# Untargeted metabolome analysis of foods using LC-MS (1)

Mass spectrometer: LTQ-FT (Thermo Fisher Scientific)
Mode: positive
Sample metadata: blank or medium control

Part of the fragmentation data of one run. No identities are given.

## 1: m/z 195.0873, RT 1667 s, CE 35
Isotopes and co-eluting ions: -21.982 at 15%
132.828 5
138.013 100
151.048 6

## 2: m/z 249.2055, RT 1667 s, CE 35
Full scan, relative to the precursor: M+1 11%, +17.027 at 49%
100.889 5
172.868 100
175.186 5
231.033 15

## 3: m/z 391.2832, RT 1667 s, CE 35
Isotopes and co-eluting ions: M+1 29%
149.135 100
150.084 56
166.968 27
168.081 15
217.274 10
261.750 19
278.801 58
279.940 12

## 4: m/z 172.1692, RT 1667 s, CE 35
89.963 5
112.983 12
115.893 9
130.881 100
136.183 7
148.838 9
154.001 21

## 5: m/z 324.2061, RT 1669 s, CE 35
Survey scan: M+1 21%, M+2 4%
212.101 5
268.209 100

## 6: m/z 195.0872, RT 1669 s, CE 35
88.986 6
133.029 7
138.036 100
153.902 6
177.066 6

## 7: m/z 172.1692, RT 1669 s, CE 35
130.922 100
151.134 8
154.015 46
154.853 23

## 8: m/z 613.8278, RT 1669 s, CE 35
341.143 9
416.168 14
427.130 19
567.631 36
568.325 41
570.787 44
589.124 100
597.514 15
599.038 20
599.892 71

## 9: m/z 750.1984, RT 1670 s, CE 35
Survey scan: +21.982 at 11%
730.481 100

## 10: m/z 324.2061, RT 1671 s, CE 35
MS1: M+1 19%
268.154 100

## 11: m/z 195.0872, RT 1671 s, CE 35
132.903 5
137.940 100
151.070 5
153.939 6
177.121 9

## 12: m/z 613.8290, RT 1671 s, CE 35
402.977 54
501.806 11
592.012 100
593.473 20
595.903 17

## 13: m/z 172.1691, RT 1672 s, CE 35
83.005 18
143.102 9
151.951 25
154.017 100

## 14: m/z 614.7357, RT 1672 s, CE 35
188.902 100
359.190 16
394.685 23
565.872 40
595.909 44
597.014 44
607.256 60
612.278 85

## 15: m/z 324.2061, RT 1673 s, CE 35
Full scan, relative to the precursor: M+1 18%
268.203 100

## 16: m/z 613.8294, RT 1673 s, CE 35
299.019 70
585.681 48
591.814 100
605.416 76

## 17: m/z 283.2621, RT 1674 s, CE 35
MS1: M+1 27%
95.076 9
135.066 14
177.162 8
185.192 17
190.872 8
213.070 17
247.145 27
258.300 11
265.202 100
266.004 10

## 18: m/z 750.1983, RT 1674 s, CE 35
635.576 79
654.060 100
714.501 50
734.536 28

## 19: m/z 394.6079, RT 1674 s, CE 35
283.762 29
293.140 87
349.786 35
365.218 24
371.766 67
376.053 100

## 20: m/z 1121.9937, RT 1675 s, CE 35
566.316 7
667.045 5
777.994 7
878.102 11
879.208 10
890.027 40
969.997 7
990.011 100
990.999 15

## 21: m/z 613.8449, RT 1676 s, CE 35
510.015 78
573.713 100

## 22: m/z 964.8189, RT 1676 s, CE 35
304.090 24
392.774 100
909.627 18
947.261 38

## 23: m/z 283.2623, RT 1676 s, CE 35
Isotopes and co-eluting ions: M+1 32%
131.150 4
135.168 12
177.012 6
198.953 10
229.250 11
247.184 24
248.186 14
254.952 5
265.179 100
266.059 15

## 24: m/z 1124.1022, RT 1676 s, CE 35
780.138 100
1105.449 95

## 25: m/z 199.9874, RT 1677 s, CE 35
158.823 100

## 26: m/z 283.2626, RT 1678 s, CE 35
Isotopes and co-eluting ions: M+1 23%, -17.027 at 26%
94.919 9
134.945 21
149.008 35
150.895 11
198.992 12
213.067 14
247.085 41
248.254 9
255.018 10
265.260 100

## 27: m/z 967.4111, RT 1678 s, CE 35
619.345 100
935.404 65

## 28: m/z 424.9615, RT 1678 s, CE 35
298.906 100
322.169 26
336.339 99
402.102 24
407.090 26

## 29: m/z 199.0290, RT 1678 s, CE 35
77.069 4
80.929 4
94.964 6
96.971 6
111.085 16
120.943 11
122.014 5
157.901 100
180.186 4
181.172 15

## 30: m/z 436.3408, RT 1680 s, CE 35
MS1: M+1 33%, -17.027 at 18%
385.003 4
390.975 100
